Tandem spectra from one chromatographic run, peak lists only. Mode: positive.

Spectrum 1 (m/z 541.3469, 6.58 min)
<pre>
541.3466[100%]
538.8412[2%]
371.1627[2%]
295.1500[2%]
249.1117[2%]
181.0873[3%]
133.0874[3%]
123.0407[2%]
103.0738[2%]
89.0609[6%]
</pre>

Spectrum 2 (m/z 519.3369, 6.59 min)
<pre>
519.3344[100%]
516.3251[3%]
133.0839[3%]
123.0399[3%]
89.0595[5%]
</pre>

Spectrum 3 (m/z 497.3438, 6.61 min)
<pre>
237.1105[42%]
219.1374[35%]
195.1015[42%]
160.9987[38%]
159.1364[40%]
133.0850[66%]
97.0696[35%]
89.0604[100%]
</pre>

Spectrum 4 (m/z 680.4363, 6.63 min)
<pre>
680.4338[100%]
309.1302[2%]
295.1535[3%]
209.0757[2%]
159.1391[3%]
145.1209[3%]
133.0853[5%]
101.0946[2%]
89.0606[4%]
</pre>

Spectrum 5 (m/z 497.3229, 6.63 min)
<pre>
497.3195[100%]
494.3171[11%]
251.1305[5%]
181.0852[6%]
179.1069[5%]
163.0731[4%]
159.1407[4%]
123.0410[4%]
89.0618[4%]
</pre>

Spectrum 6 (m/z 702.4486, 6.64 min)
<pre>
702.4449[100%]
699.9393[4%]
181.0792[4%]
147.1055[4%]
123.0801[5%]
97.0649[3%]
95.0873[4%]
95.0489[3%]
</pre>

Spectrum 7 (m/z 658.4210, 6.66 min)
<pre>
658.4185[100%]
655.8943[2%]
283.1111[2%]
193.0837[2%]
191.1313[2%]
133.0859[7%]
89.0605[2%]
</pre>

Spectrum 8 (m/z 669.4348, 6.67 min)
<pre>
667.3849[37%]
636.9063[40%]
636.4070[70%]
381.1953[45%]
215.1420[43%]
197.0811[47%]
186.1236[35%]
161.1159[33%]
159.1368[100%]
145.1229[53%]
145.0858[35%]
133.0859[40%]
115.1128[35%]
101.0972[50%]
</pre>

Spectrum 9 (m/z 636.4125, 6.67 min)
<pre>
636.4058[100%]
634.3774[2%]
633.3906[6%]
607.3895[2%]
313.0547[2%]
179.1089[2%]
177.1144[2%]
147.1014[6%]
141.0881[1%]
133.0838[5%]
103.0759[2%]
101.0956[2%]
89.0616[3%]
87.0468[1%]
</pre>

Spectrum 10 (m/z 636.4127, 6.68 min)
<pre>
636.4056[100%]
633.4036[3%]
310.0632[1%]
211.0975[1%]
177.1137[2%]
159.1394[2%]
145.1285[1%]
133.0843[4%]
103.0756[3%]
89.0620[4%]
</pre>

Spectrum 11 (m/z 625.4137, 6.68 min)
<pre>
623.0322[25%]
622.0296[100%]
558.0148[5%]
540.0065[14%]
477.9898[6%]
475.9932[3%]
455.9858[3%]
393.9713[4%]
</pre>

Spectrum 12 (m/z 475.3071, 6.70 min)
<pre>
475.3064[100%]
472.3029[6%]
233.1223[5%]
133.0883[7%]
121.0661[6%]
</pre>

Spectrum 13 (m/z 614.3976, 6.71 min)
<pre>
614.3916[100%]
611.8831[2%]
611.3839[2%]
611.3430[1%]
351.1737[1%]
177.1147[2%]
147.1030[2%]
133.0849[3%]
123.0381[2%]
103.0750[2%]
89.0597[3%]
</pre>

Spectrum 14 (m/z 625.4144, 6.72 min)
<pre>
623.0317[23%]
622.0283[100%]
558.0159[4%]
541.0093[2%]
540.0061[13%]
477.9880[5%]
475.9940[3%]
455.9882[3%]
393.9716[3%]
</pre>

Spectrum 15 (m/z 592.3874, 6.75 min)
<pre>
592.3795[100%]
590.3614[1%]
589.3664[4%]
401.1793[1%]
371.1535[2%]
251.1216[2%]
213.0426[1%]
161.1175[1%]
159.1365[2%]
133.0874[4%]
123.0435[3%]
101.0972[2%]
89.0597[4%]
</pre>

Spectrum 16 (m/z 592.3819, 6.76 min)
<pre>
592.3795[100%]
589.3991[1%]
419.1852[1%]
386.8813[1%]
293.1823[1%]
279.1570[2%]
133.0844[5%]
131.1093[2%]
123.0429[2%]
103.0748[2%]
101.0957[3%]
89.0601[6%]
87.0456[2%]
</pre>

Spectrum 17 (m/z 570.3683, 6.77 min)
<pre>
570.3658[100%]
568.6873[2%]
297.1308[2%]
147.0998[2%]
133.0834[3%]
123.0440[2%]
101.0963[2%]
89.0608[11%]
</pre>

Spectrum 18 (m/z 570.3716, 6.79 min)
<pre>
570.3660[100%]
568.3546[2%]
567.8614[2%]
279.1221[1%]
269.1320[1%]
237.1085[1%]
197.0814[2%]
147.1017[2%]
133.0843[1%]
123.0425[2%]
89.0607[4%]
</pre>

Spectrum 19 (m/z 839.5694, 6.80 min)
<pre>
839.5712[100%]
839.4625[3%]
</pre>

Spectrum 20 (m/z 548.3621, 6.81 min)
<pre>
545.8505[59%]
545.3418[51%]
371.1692[44%]
179.1188[46%]
147.0993[48%]
133.0847[90%]
123.0415[100%]
89.0596[76%]
</pre>

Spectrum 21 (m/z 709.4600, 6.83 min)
<pre>
709.4519[100%]
706.4362[2%]
295.1564[2%]
267.1132[2%]
253.1012[2%]
133.0858[3%]
103.0743[2%]
89.0620[4%]
87.0454[2%]
</pre>

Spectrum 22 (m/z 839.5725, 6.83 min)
<pre>
839.5697[100%]
252.1614[3%]
190.1552[3%]
</pre>

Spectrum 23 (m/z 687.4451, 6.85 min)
<pre>
687.4407[100%]
684.4514[2%]
684.4234[1%]
385.1829[2%]
295.1533[2%]
177.1165[2%]
159.1373[2%]
147.1005[3%]
131.1044[2%]
123.0407[3%]
89.0591[3%]
</pre>

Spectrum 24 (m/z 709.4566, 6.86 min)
<pre>
709.4544[100%]
707.4624[3%]
237.1112[4%]
147.1018[3%]
133.0880[3%]
</pre>

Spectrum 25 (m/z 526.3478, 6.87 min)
<pre>
526.3448[100%]
523.3365[3%]
177.0892[2%]
133.0860[4%]
131.1082[2%]
123.0414[3%]
97.0682[2%]
89.0616[7%]
</pre>

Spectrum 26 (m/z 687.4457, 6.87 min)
<pre>
687.4463[100%]
684.4373[2%]
395.1728[2%]
311.1484[2%]
295.1509[2%]
237.1092[3%]
133.0889[5%]
89.0588[4%]
</pre>

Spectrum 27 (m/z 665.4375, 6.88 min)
<pre>
665.4331[100%]
295.1619[2%]
255.1238[2%]
147.1069[2%]
145.1232[3%]
133.0880[5%]
101.0965[3%]
89.0605[5%]
</pre>

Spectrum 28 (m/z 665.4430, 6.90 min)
<pre>
665.4404[100%]
662.4340[3%]
237.1156[1%]
179.0678[2%]
145.1256[2%]
103.0756[3%]
101.1002[2%]
89.0624[3%]
</pre>

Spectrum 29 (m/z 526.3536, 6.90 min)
<pre>
526.3511[100%]
276.1737[3%]
253.1527[2%]
253.1138[3%]
211.0983[2%]
179.0713[2%]
135.0822[3%]
89.0607[3%]
</pre>

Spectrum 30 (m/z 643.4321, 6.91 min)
<pre>
643.4247[100%]
641.4149[2%]
640.4253[2%]
339.1524[2%]
159.1407[2%]
145.1272[2%]
133.0876[4%]
89.0628[5%]
</pre>

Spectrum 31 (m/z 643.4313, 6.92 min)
<pre>
643.4265[100%]
641.4136[3%]
640.4106[3%]
265.1150[1%]
161.1213[2%]
159.1458[2%]
147.1066[4%]
143.1101[2%]
133.0915[3%]
123.0436[2%]
103.0795[2%]
87.0495[2%]
</pre>

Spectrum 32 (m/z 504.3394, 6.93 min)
<pre>
504.3382[100%]
501.3282[7%]
159.1409[4%]
101.0579[4%]
</pre>

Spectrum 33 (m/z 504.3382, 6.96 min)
<pre>
504.3395[100%]
501.3264[7%]
501.2695[7%]
345.2450[4%]
133.0952[6%]
123.0431[5%]
</pre>

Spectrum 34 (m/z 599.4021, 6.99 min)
<pre>
597.3924[39%]
596.8819[36%]
596.3939[100%]
241.1055[32%]
237.1123[100%]
223.1003[35%]
209.0858[43%]
191.1349[47%]
115.1155[41%]
103.0751[32%]
101.0972[34%]
89.0609[46%]
</pre>

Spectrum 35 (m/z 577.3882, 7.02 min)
<pre>
277.1016[32%]
209.0796[43%]
177.1152[35%]
147.1009[33%]
133.0848[64%]
123.0418[36%]
115.1133[39%]
103.0739[39%]
89.0603[100%]
</pre>

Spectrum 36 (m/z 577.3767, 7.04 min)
<pre>
577.3743[100%]
575.3996[2%]
345.2407[3%]
315.0284[2%]
279.1260[2%]
177.1140[2%]
133.0867[4%]
101.0978[2%]
89.0578[3%]
</pre>

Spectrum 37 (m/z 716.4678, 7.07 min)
<pre>
716.4642[100%]
713.9512[2%]
353.1977[3%]
239.0859[4%]
237.1036[3%]
181.0850[3%]
177.1144[3%]
138.0980[3%]
137.0558[3%]
133.0878[4%]
119.0854[3%]
89.0611[4%]
</pre>

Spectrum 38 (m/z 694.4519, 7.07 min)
<pre>
694.4485[100%]
423.2293[2%]
337.1570[2%]
267.1233[2%]
191.1250[2%]
159.1382[2%]
145.1218[2%]
137.0980[3%]
137.0574[2%]
133.0884[6%]
89.0601[4%]
</pre>

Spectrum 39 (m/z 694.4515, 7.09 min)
<pre>
694.4472[100%]
239.1212[2%]
203.1629[3%]
177.1104[4%]
133.0857[4%]
89.0574[2%]
</pre>

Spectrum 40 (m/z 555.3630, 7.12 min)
<pre>
555.3617[100%]
553.3663[5%]
552.3596[6%]
343.2092[3%]
235.1318[3%]
223.0891[3%]
193.0866[3%]
137.0566[3%]
133.0866[2%]
123.0423[3%]
</pre>

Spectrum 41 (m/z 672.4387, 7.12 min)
<pre>
672.4346[100%]
670.7516[4%]
295.1212[2%]
253.1014[2%]
235.1295[2%]
191.1311[2%]
181.0808[2%]
179.0658[3%]
159.1389[2%]
133.0813[2%]
89.0623[3%]
</pre>

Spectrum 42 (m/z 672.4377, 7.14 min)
<pre>
672.4359[100%]
670.7560[4%]
405.2423[2%]
385.1780[5%]
237.1107[3%]
196.1061[2%]
133.0835[3%]
101.0950[2%]
89.0602[5%]
</pre>

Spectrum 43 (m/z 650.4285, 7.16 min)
<pre>
650.4222[100%]
647.9221[3%]
647.4133[3%]
89.0596[4%]
</pre>

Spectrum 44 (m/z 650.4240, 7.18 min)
<pre>
650.4212[100%]
648.4260[3%]
647.3831[3%]
385.1753[3%]
295.1502[2%]
233.0378[2%]
201.1336[2%]
147.0987[2%]
133.0853[3%]
103.0761[4%]
89.0598[4%]
</pre>

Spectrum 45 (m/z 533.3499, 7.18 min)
<pre>
533.3487[100%]
531.3898[17%]
531.3557[6%]
269.1365[4%]
157.0208[3%]
123.0404[5%]
89.0604[3%]
</pre>

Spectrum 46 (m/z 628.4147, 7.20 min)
<pre>
628.4076[100%]
626.7289[6%]
625.0307[2%]
607.3682[3%]
295.1516[3%]
270.1863[2%]
195.0973[2%]
139.0737[2%]
133.0865[4%]
103.0752[2%]
89.0588[7%]
</pre>

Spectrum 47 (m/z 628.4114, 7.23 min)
<pre>
628.4073[100%]
626.7271[6%]
625.0275[3%]
383.1669[3%]
339.1431[2%]
177.0885[2%]
133.0858[5%]
123.0423[2%]
103.0769[2%]
</pre>

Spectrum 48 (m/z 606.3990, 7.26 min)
<pre>
606.3951[100%]
603.3784[4%]
321.2330[4%]
309.2025[4%]
233.0736[3%]
197.0768[4%]
177.1151[3%]
89.0599[5%]
</pre>

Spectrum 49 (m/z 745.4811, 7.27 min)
<pre>
745.4841[100%]
743.4739[10%]
353.1666[6%]
237.1019[5%]
181.0855[5%]
179.1132[5%]
159.1393[5%]
</pre>

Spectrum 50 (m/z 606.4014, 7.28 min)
<pre>
606.3974[100%]
603.3823[3%]
337.1223[2%]
321.2342[3%]
321.1313[2%]
177.1091[2%]
133.0872[3%]
123.0423[3%]
89.0602[4%]
</pre>

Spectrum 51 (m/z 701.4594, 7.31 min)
<pre>
701.4579[100%]
699.7763[8%]
699.4493[3%]
343.2187[3%]
311.1394[3%]
197.0762[3%]
181.0844[4%]
133.0818[4%]
89.0590[6%]
80.9483[4%]
</pre>

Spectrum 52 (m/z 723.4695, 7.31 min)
<pre>
723.4681[100%]
721.4935[3%]
721.4494[5%]
237.1071[6%]
147.0997[5%]
133.0824[5%]
103.0744[3%]
89.0603[5%]
</pre>

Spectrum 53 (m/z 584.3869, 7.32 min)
<pre>
584.3833[100%]
582.6955[6%]
582.3054[3%]
581.8693[4%]
323.1410[3%]
239.0946[3%]
149.0211[3%]
133.0885[4%]
87.0430[3%]
</pre>

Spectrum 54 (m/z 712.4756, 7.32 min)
<pre>
712.4687[100%]
710.4844[14%]
709.7877[24%]
709.4422[18%]
253.1051[19%]
203.1700[13%]
181.0804[15%]
179.0690[15%]
</pre>

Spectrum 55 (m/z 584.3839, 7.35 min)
<pre>
584.3822[100%]
582.7068[4%]
235.1359[3%]
223.0955[4%]
193.0864[6%]
177.1208[3%]
155.0657[4%]
133.0876[3%]
123.0408[5%]
89.0604[3%]
</pre>

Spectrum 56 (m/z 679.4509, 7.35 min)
<pre>
679.4426[100%]
677.4437[4%]
677.3632[3%]
345.2358[3%]
277.1439[4%]
235.1301[4%]
163.0689[4%]
</pre>

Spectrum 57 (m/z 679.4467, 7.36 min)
<pre>
679.4417[100%]
677.3635[4%]
676.0946[2%]
345.2370[2%]
197.0759[4%]
177.0959[2%]
</pre>

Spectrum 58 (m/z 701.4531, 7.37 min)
<pre>
701.4543[100%]
699.4031[4%]
699.3342[5%]
164.0811[5%]
133.0831[4%]
123.0408[5%]
</pre>

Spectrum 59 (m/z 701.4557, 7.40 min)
<pre>
701.4526[100%]
385.1820[8%]
309.1722[6%]
209.0784[6%]
147.1031[5%]
141.0570[7%]
137.0594[5%]
123.0427[8%]
</pre>

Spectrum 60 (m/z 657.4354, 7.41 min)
<pre>
657.4301[100%]
655.7610[4%]
655.4075[3%]
295.1188[3%]
271.1176[3%]
211.0959[4%]
133.0875[3%]
103.0725[3%]
89.0618[3%]
</pre>

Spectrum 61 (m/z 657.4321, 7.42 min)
<pre>
657.4274[100%]
655.3814[4%]
237.1094[4%]
191.1048[3%]
179.0703[4%]
137.0576[3%]
133.0864[3%]
</pre>

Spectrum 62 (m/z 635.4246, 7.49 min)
<pre>
635.4178[100%]
633.4329[7%]
633.3419[4%]
632.8960[4%]
403.2064[4%]
293.1378[4%]
251.1260[4%]
209.0825[5%]
205.1446[3%]
195.1011[4%]
103.0740[4%]
87.0464[4%]
</pre>

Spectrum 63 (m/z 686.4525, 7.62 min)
<pre>
686.4500[100%]
684.4382[7%]
683.4697[6%]
341.1599[4%]
209.0763[4%]
197.0786[6%]
89.0578[7%]
</pre>

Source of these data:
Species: Ceratotherium simum simum
Instrument: maXis
Preparation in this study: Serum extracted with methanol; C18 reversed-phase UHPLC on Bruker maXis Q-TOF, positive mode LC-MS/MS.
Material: serum
Treatment: undigested
Extract: methanol
Data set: SD Zoo - Rhino serum - 2020
Keywords: Rhino, serum metabolome
MassIVE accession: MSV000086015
